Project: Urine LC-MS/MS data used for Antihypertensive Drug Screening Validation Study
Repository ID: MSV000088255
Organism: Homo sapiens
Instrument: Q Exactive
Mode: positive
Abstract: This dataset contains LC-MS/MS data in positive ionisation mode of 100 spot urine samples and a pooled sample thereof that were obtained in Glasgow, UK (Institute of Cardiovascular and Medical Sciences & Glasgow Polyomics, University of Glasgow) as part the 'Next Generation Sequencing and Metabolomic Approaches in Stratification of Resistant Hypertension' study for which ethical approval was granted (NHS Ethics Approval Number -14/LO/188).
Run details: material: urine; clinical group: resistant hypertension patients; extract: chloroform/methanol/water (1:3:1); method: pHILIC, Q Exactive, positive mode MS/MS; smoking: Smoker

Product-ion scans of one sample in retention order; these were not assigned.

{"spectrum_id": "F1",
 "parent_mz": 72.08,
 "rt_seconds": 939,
 "Mz": [55.0547, 56.0497, 57.0574, 72.0810],
 "rel": [30.66, 1.22, 18.20, 100.00]}

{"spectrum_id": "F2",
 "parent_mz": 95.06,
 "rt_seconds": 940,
 "Mz": [50.0013, 53.9977, 54.0342, 68.0496, 95.0601],
 "rel": [4.08, 65.19, 31.45, 10.61, 100.00]}

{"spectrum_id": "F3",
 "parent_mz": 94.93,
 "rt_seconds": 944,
 "Mz": [53.9977, 54.0343, 68.0496, 94.9291],
 "rel": [65.73, 41.30, 9.39, 100.00]}

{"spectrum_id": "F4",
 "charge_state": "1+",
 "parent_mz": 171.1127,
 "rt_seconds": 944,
 "Mz": [55.0547, 57.0573, 72.0444, 72.0810, 84.0809, 89.0707, 108.0804, 111.0919, 125.1075, 171.1132],
 "rel": [9.42, 5.40, 29.20, 4.02, 10.67, 14.60, 5.40, 12.92, 100.00, 71.14]}

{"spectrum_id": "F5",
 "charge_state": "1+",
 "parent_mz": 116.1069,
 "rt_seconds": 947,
 "Mz": [58.0656, 59.0732, 72.0804, 116.1067],
 "rel": [42.36, 18.91, 2.43, 100.00]}

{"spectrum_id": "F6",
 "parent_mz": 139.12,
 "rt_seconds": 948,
 "Mz": [56.9651, 94.9294, 111.0919, 139.1228],
 "rel": [100.00, 14.78, 3.38, 40.01]}

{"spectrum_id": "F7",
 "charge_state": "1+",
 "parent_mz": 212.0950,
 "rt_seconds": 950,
 "Mz": [53.0023, 58.0652, 59.0495, 70.0649, 72.0806, 88.0755, 90.0914, 123.0107, 141.0209, 168.0676, 212.0957],
 "rel": [1.79, 14.93, 2.41, 1.39, 11.13, 3.17, 7.67, 11.36, 1.77, 3.95, 100.00]}

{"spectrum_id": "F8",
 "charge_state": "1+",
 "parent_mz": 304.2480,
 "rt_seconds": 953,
 "Mz": [53.0024, 55.0544, 69.0700, 111.1164, 199.1684],
 "rel": [3.95, 11.17, 72.85, 100.00, 12.83]}

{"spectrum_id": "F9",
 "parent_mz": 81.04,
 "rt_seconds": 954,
 "Mz": [53.9977, 54.0344, 62.9379, 64.9110, 75.9496],
 "rel": [34.25, 100.00, 5.37, 5.47, 7.23]}

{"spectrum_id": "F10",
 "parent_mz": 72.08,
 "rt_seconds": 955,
 "Mz": [55.0547, 56.0498, 57.0578, 72.0810],
 "rel": [34.96, 1.59, 17.54, 100.00]}

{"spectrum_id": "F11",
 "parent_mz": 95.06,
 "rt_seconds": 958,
 "Mz": [53.9978, 54.0343, 68.0496, 95.0600],
 "rel": [81.05, 38.11, 5.21, 100.00]}

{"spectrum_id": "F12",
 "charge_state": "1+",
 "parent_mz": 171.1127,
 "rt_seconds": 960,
 "Mz": [55.0547, 57.0578, 72.0446, 72.0810, 83.0851, 84.0809, 89.0707, 108.0804, 111.0919, 113.1069, 125.1076, 126.0916, 171.1132],
 "rel": [11.77, 8.37, 22.31, 3.04, 4.00, 4.99, 11.92, 9.63, 13.79, 3.17, 100.00, 3.04, 92.97]}

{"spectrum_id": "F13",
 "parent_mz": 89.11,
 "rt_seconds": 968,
 "Mz": [55.0547, 72.0445, 72.0810],
 "rel": [19.10, 15.22, 100.00]}

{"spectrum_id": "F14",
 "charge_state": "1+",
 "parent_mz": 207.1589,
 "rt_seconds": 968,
 "Mz": [51.9780, 55.0543, 57.0700, 66.9763, 89.0596, 96.9868, 101.0964, 107.0698, 125.8623, 133.0858, 151.0959],
 "rel": [3.38, 8.86, 29.22, 3.56, 100.00, 4.16, 15.71, 6.87, 4.01, 17.07, 8.49]}

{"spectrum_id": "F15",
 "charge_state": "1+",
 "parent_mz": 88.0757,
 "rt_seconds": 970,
 "Mz": [53.0389, 60.0809, 70.0650, 71.0492, 71.0685, 88.0761],
 "rel": [1.71, 2.52, 51.51, 2.38, 1.87, 100.00]}

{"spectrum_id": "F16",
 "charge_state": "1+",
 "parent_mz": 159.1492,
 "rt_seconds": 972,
 "Mz": [55.0547, 57.0336, 60.0809, 69.0699, 72.0444, 72.0810, 83.0491, 86.0967, 100.0754, 142.1235, 159.1495],
 "rel": [24.44, 4.34, 8.96, 5.44, 14.54, 14.36, 100.00, 67.53, 77.29, 17.76, 52.10]}

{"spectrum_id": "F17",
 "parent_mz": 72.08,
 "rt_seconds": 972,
 "Mz": [55.0547, 56.0497, 57.0578, 72.0810],
 "rel": [37.18, 2.70, 21.50, 100.00]}

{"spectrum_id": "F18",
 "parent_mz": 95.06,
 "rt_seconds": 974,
 "Mz": [53.9978, 54.0342, 59.0476, 95.0601],
 "rel": [93.51, 40.21, 5.14, 100.00]}

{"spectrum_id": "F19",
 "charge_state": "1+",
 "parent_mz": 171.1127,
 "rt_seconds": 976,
 "Mz": [55.0546, 57.0577, 72.0444, 84.0809, 89.0707, 108.0804, 111.0919, 125.1074, 154.0866, 171.1131],
 "rel": [4.71, 8.40, 25.07, 9.95, 10.45, 8.07, 14.05, 100.00, 3.84, 65.04]}

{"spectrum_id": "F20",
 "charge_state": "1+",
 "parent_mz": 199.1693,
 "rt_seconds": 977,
 "Mz": [53.0024, 55.0548, 69.0700, 71.0491, 111.1165],
 "rel": [11.37, 13.81, 100.00, 3.98, 64.26]}

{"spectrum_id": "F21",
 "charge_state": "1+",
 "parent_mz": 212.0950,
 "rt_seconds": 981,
 "Mz": [53.0023, 58.0656, 59.0493, 70.0649, 72.0806, 88.0755, 90.0913, 123.0109, 141.0210, 168.0680, 212.0958],
 "rel": [2.61, 15.19, 2.85, 1.08, 11.53, 4.25, 8.40, 12.00, 0.57, 4.94, 100.00]}

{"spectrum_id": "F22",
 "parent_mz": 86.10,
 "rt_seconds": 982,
 "Mz": [56.0498, 71.0731, 86.0967],
 "rel": [18.53, 60.99, 100.00]}

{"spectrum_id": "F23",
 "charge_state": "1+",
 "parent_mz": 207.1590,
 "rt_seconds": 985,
 "Mz": [55.0547, 57.0702, 89.0596, 101.0964, 111.0142, 133.0858, 151.0976, 168.2188],
 "rel": [11.20, 40.87, 100.00, 19.31, 4.31, 18.79, 5.47, 4.73]}

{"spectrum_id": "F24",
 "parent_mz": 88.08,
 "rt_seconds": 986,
 "Mz": [53.0389, 70.0649, 71.0491, 88.0760],
 "rel": [1.79, 59.03, 2.01, 100.00]}

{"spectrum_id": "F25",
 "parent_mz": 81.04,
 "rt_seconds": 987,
 "Mz": [53.9980, 54.0343, 56.0235, 61.0913],
 "rel": [12.09, 100.00, 5.55, 5.70]}

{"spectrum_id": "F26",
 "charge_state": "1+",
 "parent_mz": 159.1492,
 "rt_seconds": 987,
 "Mz": [55.0547, 60.0809, 72.0444, 72.0804, 83.0492, 86.0959, 100.0754, 142.1234, 159.1494],
 "rel": [24.02, 17.58, 12.05, 5.19, 100.00, 15.62, 73.83, 3.13, 40.19]}

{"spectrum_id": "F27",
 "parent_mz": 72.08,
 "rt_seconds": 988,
 "Mz": [55.0547, 56.0497, 57.0577, 72.0810],
 "rel": [36.28, 2.30, 20.72, 100.00]}

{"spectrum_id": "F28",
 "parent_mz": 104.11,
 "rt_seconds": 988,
 "Mz": [54.0353, 58.0655, 60.0810, 86.0603, 104.1072],
 "rel": [2.67, 27.39, 28.22, 4.24, 100.00]}

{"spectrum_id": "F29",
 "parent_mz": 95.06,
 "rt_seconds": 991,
 "Mz": [53.9977, 54.0342, 68.0496, 95.0602],
 "rel": [55.52, 29.54, 8.97, 100.00]}

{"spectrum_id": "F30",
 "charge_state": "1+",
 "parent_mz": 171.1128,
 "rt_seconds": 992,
 "Mz": [55.0547, 57.0573, 72.0445, 72.0810, 83.0858, 84.0809, 89.0709, 108.0804, 111.0919, 113.1069, 125.1077, 171.1134],
 "rel": [8.50, 8.24, 25.78, 3.09, 4.52, 4.28, 15.37, 7.72, 13.13, 3.67, 100.00, 77.05]}

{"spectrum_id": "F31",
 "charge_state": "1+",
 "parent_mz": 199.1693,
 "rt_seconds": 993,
 "Mz": [53.0024, 55.0544, 69.0700, 83.0851, 111.1164],
 "rel": [7.98, 15.80, 100.00, 4.05, 69.63]}

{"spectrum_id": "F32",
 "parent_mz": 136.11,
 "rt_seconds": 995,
 "Mz": [91.0543, 107.0729, 136.1112],
 "rel": [25.44, 82.71, 100.00]}

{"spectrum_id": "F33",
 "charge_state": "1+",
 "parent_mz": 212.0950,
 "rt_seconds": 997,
 "Mz": [53.0023, 58.0653, 59.0493, 72.0806, 88.0754, 90.0914, 123.0109, 141.0210, 168.0678, 212.0958],
 "rel": [1.75, 13.00, 2.34, 10.73, 2.79, 8.35, 11.40, 0.83, 3.81, 100.00]}

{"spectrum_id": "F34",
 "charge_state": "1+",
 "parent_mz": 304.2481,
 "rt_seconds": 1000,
 "Mz": [53.0024, 55.0544, 69.0700, 83.0858, 111.1163, 199.1680],
 "rel": [5.10, 11.93, 75.54, 3.25, 100.00, 12.24]}

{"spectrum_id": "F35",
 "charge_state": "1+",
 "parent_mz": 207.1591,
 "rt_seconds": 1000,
 "Mz": [50.0433, 53.0759, 55.0543, 57.0701, 67.9874, 73.0649, 89.0596, 101.0964, 133.0858, 151.0958],
 "rel": [3.01, 3.16, 8.31, 30.69, 3.55, 3.81, 100.00, 20.47, 5.27, 9.41]}

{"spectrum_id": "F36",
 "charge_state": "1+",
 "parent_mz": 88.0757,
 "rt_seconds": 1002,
 "Mz": [53.0389, 70.0650, 71.0492, 88.0753],
 "rel": [2.11, 53.76, 2.75, 100.00]}

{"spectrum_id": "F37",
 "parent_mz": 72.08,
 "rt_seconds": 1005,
 "Mz": [53.0389, 55.0547, 56.0497, 57.0578, 72.0810],
 "rel": [1.12, 31.52, 1.62, 16.65, 100.00]}

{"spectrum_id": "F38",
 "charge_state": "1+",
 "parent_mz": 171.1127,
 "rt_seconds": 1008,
 "Mz": [55.0548, 57.0573, 72.0444, 84.0809, 89.0707, 108.0804, 111.0919, 125.1075, 171.1131],
 "rel": [12.71, 8.10, 25.98, 11.49, 10.19, 9.00, 12.67, 100.00, 79.83]}

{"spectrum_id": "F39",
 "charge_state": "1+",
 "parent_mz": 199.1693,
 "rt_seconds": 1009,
 "Mz": [53.0027, 55.0547, 69.0700, 111.1163],
 "rel": [7.79, 14.81, 100.00, 64.45]}

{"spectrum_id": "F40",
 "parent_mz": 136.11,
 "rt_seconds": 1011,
 "Mz": [81.9511, 90.9982, 91.0543, 107.0727, 136.1114],
 "rel": [3.80, 4.36, 25.24, 58.45, 100.00]}

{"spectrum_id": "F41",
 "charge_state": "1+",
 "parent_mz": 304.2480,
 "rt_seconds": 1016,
 "Mz": [53.0028, 55.0544, 69.0700, 111.1164, 199.1684],
 "rel": [4.57, 12.85, 74.95, 100.00, 11.30]}

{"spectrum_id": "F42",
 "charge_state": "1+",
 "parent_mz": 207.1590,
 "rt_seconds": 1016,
 "Mz": [55.0547, 57.0700, 83.0858, 89.0596, 101.0964, 133.0858, 151.0959, 165.1130],
 "rel": [10.18, 30.49, 7.75, 100.00, 8.91, 11.64, 7.17, 6.21]}

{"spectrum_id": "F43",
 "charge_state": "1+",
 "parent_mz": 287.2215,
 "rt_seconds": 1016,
 "Mz": [53.0026, 55.0543, 69.0700, 111.1164],
 "rel": [4.96, 13.99, 100.00, 88.28]}

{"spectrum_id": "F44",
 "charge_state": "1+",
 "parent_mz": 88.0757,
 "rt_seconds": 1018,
 "Mz": [60.0809, 70.0650, 71.0492, 88.0753],
 "rel": [1.62, 49.61, 2.83, 100.00]}

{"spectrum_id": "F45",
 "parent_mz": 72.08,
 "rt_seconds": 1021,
 "Mz": [55.0547, 56.0497, 57.0574, 72.0810],
 "rel": [28.59, 1.36, 16.06, 100.00]}

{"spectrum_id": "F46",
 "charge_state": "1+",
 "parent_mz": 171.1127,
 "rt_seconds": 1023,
 "Mz": [55.0543, 57.0573, 72.0445, 72.0804, 83.0851, 84.0809, 89.0707, 108.0804, 111.0919, 125.1076, 171.1131],
 "rel": [7.31, 4.03, 23.13, 3.47, 3.12, 11.87, 13.62, 7.77, 10.98, 100.00, 77.73]}

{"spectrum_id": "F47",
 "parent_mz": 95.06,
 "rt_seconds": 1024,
 "Mz": [53.9978, 54.0342, 68.0496, 95.0601],
 "rel": [78.86, 45.04, 13.06, 100.00]}

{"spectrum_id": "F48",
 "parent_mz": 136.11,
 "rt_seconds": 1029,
 "Mz": [85.0657, 91.0543, 95.0609, 107.0728, 109.0104, 112.1343, 121.0874, 136.1116],
 "rel": [6.80, 38.01, 8.20, 46.95, 6.37, 5.85, 7.10, 100.00]}

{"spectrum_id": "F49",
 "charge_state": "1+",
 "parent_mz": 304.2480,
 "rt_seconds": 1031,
 "Mz": [53.0024, 55.0544, 69.0700, 111.1164, 199.1684],
 "rel": [4.80, 10.35, 68.16, 100.00, 10.99]}

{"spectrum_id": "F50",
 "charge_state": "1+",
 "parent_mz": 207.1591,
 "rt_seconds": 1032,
 "Mz": [55.0547, 56.0557, 57.0701, 59.9104, 89.0596, 101.0964, 107.0698, 130.9111, 133.0858, 151.0958, 152.0783, 204.0666],
 "rel": [17.54, 3.58, 32.69, 3.96, 100.00, 20.67, 4.60, 4.03, 8.97, 16.50, 5.20, 5.23]}

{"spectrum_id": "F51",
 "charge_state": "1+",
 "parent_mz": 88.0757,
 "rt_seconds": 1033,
 "Mz": [60.0809, 70.0650, 71.0492, 71.0685, 88.0753],
 "rel": [1.94, 49.80, 2.63, 1.66, 100.00]}

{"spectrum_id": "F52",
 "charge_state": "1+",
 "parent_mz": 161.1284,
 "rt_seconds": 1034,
 "Mz": [72.0810, 84.0809, 144.1026, 161.1296],
 "rel": [100.00, 48.68, 22.95, 5.36]}

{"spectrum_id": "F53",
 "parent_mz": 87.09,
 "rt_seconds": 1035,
 "Mz": [53.0389, 58.0655, 70.0649, 87.0919],
 "rel": [11.44, 5.47, 100.00, 18.86]}

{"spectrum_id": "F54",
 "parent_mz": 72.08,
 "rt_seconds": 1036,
 "Mz": [55.0547, 56.0497, 57.0578, 72.0810],
 "rel": [34.59, 2.04, 16.38, 100.00]}

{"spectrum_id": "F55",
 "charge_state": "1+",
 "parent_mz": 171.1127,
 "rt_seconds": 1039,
 "Mz": [55.0543, 57.0573, 70.0649, 72.0446, 83.0851, 84.0809, 89.0709, 108.0804, 111.0918, 125.1077, 171.1133],
 "rel": [7.18, 8.18, 3.16, 22.75, 4.03, 10.03, 13.88, 9.19, 16.47, 100.00, 81.64]}

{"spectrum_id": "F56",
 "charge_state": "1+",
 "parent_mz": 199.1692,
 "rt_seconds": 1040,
 "Mz": [53.0024, 55.0544, 69.0700, 83.0851, 111.1164],
 "rel": [9.07, 14.55, 100.00, 4.03, 69.58]}

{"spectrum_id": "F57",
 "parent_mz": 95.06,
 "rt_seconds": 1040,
 "Mz": [53.9978, 54.0342, 68.0496, 81.0405, 95.0601],
 "rel": [77.73, 37.60, 30.22, 6.44, 100.00]}

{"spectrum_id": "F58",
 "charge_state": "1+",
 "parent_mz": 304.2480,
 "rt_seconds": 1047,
 "Mz": [53.0024, 55.0544, 69.0700, 83.0851, 111.1164, 199.1684],
 "rel": [4.75, 9.09, 68.65, 3.12, 100.00, 12.34]}

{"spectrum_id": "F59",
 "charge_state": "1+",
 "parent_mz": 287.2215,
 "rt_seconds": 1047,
 "Mz": [53.0027, 55.0543, 69.0700, 111.1164, 199.1687],
 "rel": [5.80, 13.83, 99.66, 100.00, 3.24]}

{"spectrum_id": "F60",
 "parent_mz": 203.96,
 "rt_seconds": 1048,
 "Mz": [70.0649, 127.9752, 136.9499, 162.9295, 180.9394],
 "rel": [13.06, 7.25, 100.00, 72.12, 42.80]}

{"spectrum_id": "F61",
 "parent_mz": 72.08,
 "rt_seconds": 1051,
 "Mz": [55.0547, 56.0497, 57.0578, 72.0810],
 "rel": [33.33, 1.72, 19.13, 100.00]}

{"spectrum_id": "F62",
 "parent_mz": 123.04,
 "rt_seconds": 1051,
 "Mz": [80.0491, 93.0529, 100.0241, 107.0729, 108.0762, 118.0348],
 "rel": [9.39, 8.07, 12.30, 10.09, 100.00, 10.66]}

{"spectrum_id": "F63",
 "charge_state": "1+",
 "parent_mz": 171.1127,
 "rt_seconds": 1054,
 "Mz": [55.0547, 57.0573, 72.0445, 84.0811, 89.0708, 108.0804, 111.0919, 125.1076, 171.1133],
 "rel": [7.03, 9.71, 19.97, 12.14, 14.38, 9.21, 10.28, 100.00, 61.96]}

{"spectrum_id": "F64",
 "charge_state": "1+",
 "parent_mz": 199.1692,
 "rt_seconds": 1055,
 "Mz": [53.0023, 55.0544, 69.0700, 83.0851, 111.1164],
 "rel": [7.46, 14.53, 100.00, 4.77, 69.58]}

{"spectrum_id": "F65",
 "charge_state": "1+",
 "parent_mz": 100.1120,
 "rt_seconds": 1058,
 "Mz": [55.0543, 58.0290, 58.0655, 72.0809, 82.0652, 83.0851, 94.1142, 100.1124],
 "rel": [17.24, 2.81, 10.60, 12.32, 2.72, 4.01, 1.68, 100.00]}

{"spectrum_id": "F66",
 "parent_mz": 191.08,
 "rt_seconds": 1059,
 "Mz": [56.0497, 59.0717, 84.0809, 130.0867, 191.0760],
 "rel": [6.73, 4.89, 100.00, 31.52, 55.76]}

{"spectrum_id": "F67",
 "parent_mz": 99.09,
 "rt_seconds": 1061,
 "Mz": [51.7022, 55.0547, 60.4332, 62.2004, 68.8061, 82.0654, 99.0913],
 "rel": [5.36, 51.66, 6.34, 5.15, 5.46, 67.48, 100.00]}

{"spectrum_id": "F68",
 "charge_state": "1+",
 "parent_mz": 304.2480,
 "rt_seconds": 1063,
 "Mz": [53.0024, 55.0544, 69.0700, 111.1164, 199.1684],
 "rel": [5.77, 10.55, 77.44, 100.00, 12.96]}

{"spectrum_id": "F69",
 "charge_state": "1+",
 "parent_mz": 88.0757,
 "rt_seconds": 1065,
 "Mz": [53.0027, 60.0810, 70.0650, 71.0492, 88.0753],
 "rel": [2.17, 2.13, 54.54, 5.09, 100.00]}

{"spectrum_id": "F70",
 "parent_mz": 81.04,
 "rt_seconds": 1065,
 "Mz": [53.9981, 54.0343, 70.9414, 76.0866],
 "rel": [10.11, 100.00, 7.44, 8.01]}

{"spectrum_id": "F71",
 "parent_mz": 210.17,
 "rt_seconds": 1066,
 "Mz": [59.0494, 112.0780, 117.0901, 154.1103, 169.0951, 193.1452],
 "rel": [100.00, 3.01, 24.60, 3.88, 28.03, 12.94]}

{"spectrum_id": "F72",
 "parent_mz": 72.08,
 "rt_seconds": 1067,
 "Mz": [53.0389, 53.2867, 55.0548, 56.0498, 57.0574, 72.0810],
 "rel": [1.55, 1.19, 35.16, 1.95, 20.58, 100.00]}

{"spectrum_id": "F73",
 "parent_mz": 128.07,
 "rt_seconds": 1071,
 "Mz": [55.0547, 82.0652, 128.0711],
 "rel": [33.76, 100.00, 36.91]}

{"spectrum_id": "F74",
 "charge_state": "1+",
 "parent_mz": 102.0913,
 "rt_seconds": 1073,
 "Mz": [56.0498, 57.0337, 57.0701, 58.0655, 61.0398, 67.0545, 74.0964, 84.0810, 85.0650, 102.0909],
 "rel": [4.81, 7.90, 23.38, 3.50, 8.35, 35.21, 5.91, 23.82, 100.00, 33.50]}
